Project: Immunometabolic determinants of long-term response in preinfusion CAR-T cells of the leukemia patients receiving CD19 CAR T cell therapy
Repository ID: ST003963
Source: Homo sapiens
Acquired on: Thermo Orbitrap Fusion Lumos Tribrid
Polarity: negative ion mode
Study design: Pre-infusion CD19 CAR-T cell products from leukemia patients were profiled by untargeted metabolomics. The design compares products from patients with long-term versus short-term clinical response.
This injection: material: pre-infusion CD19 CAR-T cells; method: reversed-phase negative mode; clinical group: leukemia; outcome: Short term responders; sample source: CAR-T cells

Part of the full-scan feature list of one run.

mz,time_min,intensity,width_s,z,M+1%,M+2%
615.047,8.79,1.6e5,14,-,-,-
601.031,8.79,1.6e5,44,-,-,-
827.566,8.79,1.3e5,44,-,-,-
290.988,8.79,8.3e4,53,-,-,-
254.987,8.79,8.2e4,10,-,-,-
229.010,8.79,8.1e4,4,-,-,-
832.606,8.79,8.0e4,13,-,-,-
623.035,8.79,7.9e4,11,-,-,-
343.020,8.79,7.3e4,37,-,-,-
232.985,8.79,6.9e4,10,-,-,-
208.984,8.79,6.5e4,4,-,-,-
366.984,8.79,6.5e4,17,-,-,-
305.023,8.79,6.3e4,5,-,-,-
619.021,8.80,1.2e5,49,-,-,-
595.041,8.80,7.7e4,7,-,-,-
625.031,8.80,7.7e4,7,-,-,-
292.985,8.80,7.3e4,19,-,-,-
609.038,8.80,7.2e4,5,-,-,-
625.052,8.80,7.0e4,16,-,-,-
593.005,8.80,7.0e4,15,-,-,-
748.571,8.80,6.6e4,8,-,-,-
231.006,8.80,6.3e4,4,-,-,-
856.607,8.80,6.0e4,3,-,-,-
683.034,8.80,1.0e5,12,-,-,-
337.030,8.80,5.9e4,4,-,-,-
595.022,8.82,1.2e5,44,-,-,-
715.041,8.82,9.8e4,3,-,-,-
333.017,8.82,9.4e4,7,-,-,-
445.031,8.82,9.4e4,25,-,-,-
707.053,8.82,8.0e4,6,-,-,-
574.996,8.82,8.0e4,9,-,-,-
579.066,8.82,7.8e4,7,-,-,-
637.011,8.82,7.7e4,22,-,-,-
655.041,8.82,7.6e4,6,-,-,-
461.044,8.82,7.0e4,14,-,-,-
404.981,8.82,6.3e4,9,-,-,-
185.003,8.82,6.3e4,7,-,-,-
465.036,8.82,6.1e4,6,-,-,-
452.981,8.82,5.1e4,9,-,-,-
665.044,8.83,1.2e5,19,-,-,-
725.045,8.83,8.0e4,9,-,-,-
465.055,8.83,6.4e4,4,-,-,-
327.255,8.84,2.1e5,3,-,-,-
205.009,8.85,6.8e4,8,-,-,-
629.062,8.86,7.6e4,5,-,-,-
129.020,8.86,7.3e4,34,-,-,-
194.925,8.87,8.3e4,42,-,-,-
192.930,8.89,1.7e5,88,-,-,-
679.023,8.89,8.1e4,7,-,-,-
327.008,8.89,8.0e4,22,-,-,-
423.026,8.89,7.2e4,3,-,-,-
595.002,8.89,6.2e4,6,-,-,-
319.019,8.89,5.9e4,8,-,-,-
111.020,8.89,5.6e4,22,-,-,-
493.050,8.89,5.6e4,4,-,-,-
202.049,8.91,2.3e5,3,-,-,-
528.274,8.91,1.5e5,3,-,-,-
282.982,8.91,5.9e4,59,-,-,-
488.024,8.91,4.7e4,4,-,-,-
641.025,8.92,8.1e4,7,-,-,-
208.984,8.92,7.6e4,9,-,-,-
266.988,8.92,6.3e4,10,-,-,-
159.067,8.92,4.6e4,7,-,-,-
826.562,8.93,2.4e5,17,-,-,-
178.293,8.93,2.1e5,4,-,-,-
831.597,8.93,1.4e5,5,-,-,-
766.541,8.93,1.0e5,5,-,-,-
885.553,8.93,6.4e4,11,-,-,-
856.608,8.93,5.9e4,14,-,-,-
116.996,8.93,5.5e4,26,-,-,-
757.051,8.93,1.1e5,4,-,-,-
591.029,8.93,7.7e4,15,-,-,-
625.030,8.93,6.9e4,9,-,-,-
421.029,8.93,6.6e4,5,-,-,-
404.981,8.93,6.4e4,51,-,-,-
462.984,8.93,4.8e4,5,-,-,-
202.109,8.95,3.4e5,5,-,-,-
503.034,8.95,9.9e4,7,-,-,-
631.021,8.95,9.0e4,17,-,-,-
229.181,8.95,8.7e4,3,-,-,-
269.004,8.95,7.1e4,11,-,-,-
697.049,8.95,7.0e4,9,-,-,-
474.984,8.95,5.8e4,3,-,-,-
390.985,8.95,5.5e4,3,-,-,-
337.030,8.95,5.3e4,7,-,-,-
187.942,8.97,9.9e4,34,-,-,-
414.985,8.97,7.0e4,16,-,-,-
256.847,8.97,6.0e4,2,-,-,-
313.239,8.98,8.6e4,3,-,-,-
443.033,9.00,5.2e4,6,-,-,-
711.029,9.01,6.4e4,10,-,-,-
855.596,9.01,5.9e4,10,-,-,-
593.005,9.01,5.4e4,10,-,-,-
643.042,9.02,9.2e4,14,-,-,-
679.022,9.02,7.2e4,16,-,-,-
248.997,9.02,6.9e4,5,-,-,-
649.033,9.02,6.0e4,5,-,-,-
307.019,9.02,5.9e4,12,-,-,-
244.985,9.02,5.9e4,3,-,-,-
409.030,9.02,5.3e4,29,-,-,-
